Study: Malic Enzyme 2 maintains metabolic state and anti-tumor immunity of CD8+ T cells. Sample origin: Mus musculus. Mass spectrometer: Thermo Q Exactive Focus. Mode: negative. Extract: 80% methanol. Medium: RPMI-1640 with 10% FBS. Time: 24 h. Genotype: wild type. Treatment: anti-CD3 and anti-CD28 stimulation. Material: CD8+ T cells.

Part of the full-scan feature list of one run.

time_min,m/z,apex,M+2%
3.02,224.028,5.2e6,-
3.03,307.113,9.6e6,5
3.03,840.578,8.3e6,18
3.03,866.594,4.4e6,27
3.03,864.578,2.7e6,-
3.08,436.284,2.5e6,-
3.09,480.311,1.0e7,4
3.09,242.177,9.9e6,-
3.09,582.379,7.6e6,6
3.11,554.348,8.4e6,5
3.11,452.279,3.2e6,-
3.11,580.363,2.8e6,-
3.12,141.017,7.0e6,-
3.12,94.981,6.3e6,-
3.15,119.017,3.3e6,-
3.20,94.981,5.8e6,-
3.31,141.017,9.0e6,-
3.32,146.966,4.7e6,-
3.35,141.017,8.7e6,1
3.40,94.981,3.8e6,-
3.41,217.004,3.5e6,2
3.44,141.017,8.8e6,-
3.49,209.950,6.4e6,14
3.54,192.049,3.4e6,4
3.54,92.928,2.4e6,-
3.55,106.041,3.0e6,-
3.57,307.113,2.8e6,-
3.57,333.092,2.5e6,5
3.58,92.928,4.3e6,-
3.58,94.925,3.0e6,-
3.60,242.177,3.8e6,-
3.63,94.925,4.3e6,-
3.67,92.928,6.4e6,-
3.67,94.925,4.6e6,-
3.67,530.111,2.4e6,13
3.72,92.928,6.7e6,-
3.72,94.925,4.4e6,-
3.94,92.928,4.5e6,-
3.97,94.925,3.6e6,-
3.98,92.928,5.2e6,-
4.01,92.928,5.1e6,-
4.30,92.928,4.7e6,-
4.35,92.928,4.5e6,-
4.46,70.946,2.4e6,-
4.62,92.928,4.7e6,-
4.87,195.977,2.5e6,-
4.91,92.928,4.3e6,-
4.94,70.946,3.1e6,-
5.14,70.946,3.5e6,-
5.14,195.977,3.0e6,-
5.19,106.041,2.5e6,-
5.45,70.946,3.9e6,-
5.63,92.928,4.6e6,-
5.96,72.943,3.3e6,-
6.22,72.943,3.6e6,-
6.25,70.946,4.5e6,-
6.33,70.946,4.8e6,-
6.50,92.928,4.7e6,-
6.50,195.977,4.2e6,-
6.50,72.943,3.8e6,-
6.53,70.946,4.9e6,-
6.57,140.976,4.4e6,-
6.66,72.943,3.7e6,-
6.80,70.946,5.0e6,-
6.80,72.943,3.6e6,-
6.83,195.977,4.0e6,-
7.00,70.946,5.3e6,-
7.00,140.976,4.9e6,-
7.00,193.979,3.4e6,-
7.24,70.946,4.7e6,-
7.55,70.946,4.9e6,-
7.59,195.977,4.4e6,-
7.59,87.973,2.7e6,-
7.65,142.973,4.8e6,-
7.73,70.946,5.3e6,-
7.73,72.943,4.1e6,-
7.83,70.946,5.0e6,-
7.83,140.976,4.7e6,-
7.89,558.335,1.2e7,32
7.89,508.342,5.4e6,-
7.89,582.379,2.6e6,-
7.91,556.319,4.7e6,30
7.94,530.303,1.8e7,34
7.94,480.311,1.2e7,4
7.94,554.348,4.0e6,6
8.09,92.928,7.5e6,-
8.11,94.925,5.2e6,-
8.14,92.928,7.4e6,-
8.20,89.025,5.6e6,-
8.24,89.025,6.5e6,-
8.27,94.925,4.9e6,-
8.40,89.025,7.4e6,-
8.41,92.928,6.9e6,-
8.44,94.925,4.9e6,-
8.46,182.930,9.1e6,44
8.46,89.025,8.2e6,-
8.46,526.167,2.5e6,5
8.57,89.025,9.5e6,-
8.57,112.986,2.6e6,-
8.66,112.986,2.7e6,-
8.71,89.025,9.7e6,-
8.72,89.025,1.0e7,-
8.77,89.025,1.1e7,-
8.78,89.025,1.1e7,-
8.78,112.986,3.1e6,-
8.86,112.986,3.2e6,-
8.89,89.025,1.2e7,-
8.97,89.025,1.2e7,-
9.00,530.111,4.1e6,13
9.06,112.986,3.4e6,-
9.12,89.025,3.6e7,-
9.17,89.025,5.7e7,-
9.21,188.972,8.5e6,-
9.21,174.957,5.3e6,1
9.28,89.025,9.5e7,-
9.31,89.025,9.1e7,1
9.31,201.038,6.2e6,1
9.32,187.042,9.4e6,-
9.32,114.936,2.6e6,-
9.34,89.025,1.0e8,1
9.35,307.113,3.7e6,5
9.40,89.025,5.2e7,-
9.40,218.104,4.5e6,-
9.40,114.936,2.4e6,-
9.43,202.988,1.0e7,1
9.43,128.036,4.6e6,-
9.46,127.002,3.6e6,-
9.47,217.004,1.5e7,1
9.49,128.036,1.2e7,-
9.49,114.936,2.8e6,-
9.50,127.001,3.5e6,-
9.53,128.036,2.8e7,-
9.58,128.036,3.3e7,1
9.58,164.072,2.5e6,-
9.60,141.017,8.9e6,-
9.60,114.936,2.7e6,-
9.64,164.072,2.9e6,-
9.69,124.008,7.3e6,-
9.73,114.936,3.2e6,-
9.75,124.008,1.1e7,5
9.76,89.025,6.9e6,-
9.79,164.072,5.8e6,1
9.79,307.113,4.9e6,5
9.79,94.981,2.4e6,-
9.81,106.041,3.2e6,-
9.84,130.088,8.2e6,-
9.85,124.008,9.6e6,-
9.90,89.025,5.4e6,-
9.92,128.036,3.1e7,-
9.92,141.017,9.9e6,-
9.99,128.036,7.1e7,1
9.99,130.088,1.1e7,-
9.99,141.017,1.1e7,-
9.99,279.060,5.0e6,-
9.99,114.936,3.2e6,-
9.99,213.013,2.7e6,-
10.04,128.036,5.2e7,-
10.05,130.088,1.9e7,-
10.07,89.025,5.1e6,-
10.11,141.017,1.1e7,-
10.11,124.008,5.9e6,-
10.13,94.981,2.8e6,-
10.16,89.025,4.6e6,-
10.24,141.017,1.1e7,-
10.28,89.025,4.1e6,-
10.34,141.017,1.2e7,-
10.37,89.025,4.6e6,-
10.40,141.017,1.4e7,-
10.40,89.025,4.3e6,-
10.49,114.937,2.9e6,-
10.51,141.017,1.4e7,-
10.52,89.025,4.7e6,-
10.57,130.088,1.3e7,-
10.66,217.004,2.0e7,-
10.69,127.002,2.5e6,-
10.71,114.937,2.5e6,-
10.72,141.017,1.7e7,-
10.80,127.002,2.5e6,-
10.83,141.017,1.7e7,-
10.84,127.002,2.4e6,-
10.86,217.004,3.1e7,-
10.86,201.026,5.6e6,13
10.86,89.025,5.4e6,-
10.86,202.988,4.3e6,-
10.87,141.017,1.7e7,-
10.87,124.008,8.1e6,-
10.95,124.008,9.4e6,-
10.97,89.025,5.5e6,-
11.01,217.004,1.9e7,-
11.04,141.017,1.7e7,-
11.06,215.033,4.3e6,-
11.07,217.004,2.2e7,-
11.13,217.004,2.4e7,-
11.16,141.017,1.9e7,-
11.24,141.017,1.8e7,-
11.33,141.017,1.9e7,-
11.33,124.008,9.5e6,-
11.36,89.025,5.9e6,-
11.39,127.001,2.5e6,-
11.40,217.004,2.7e7,-
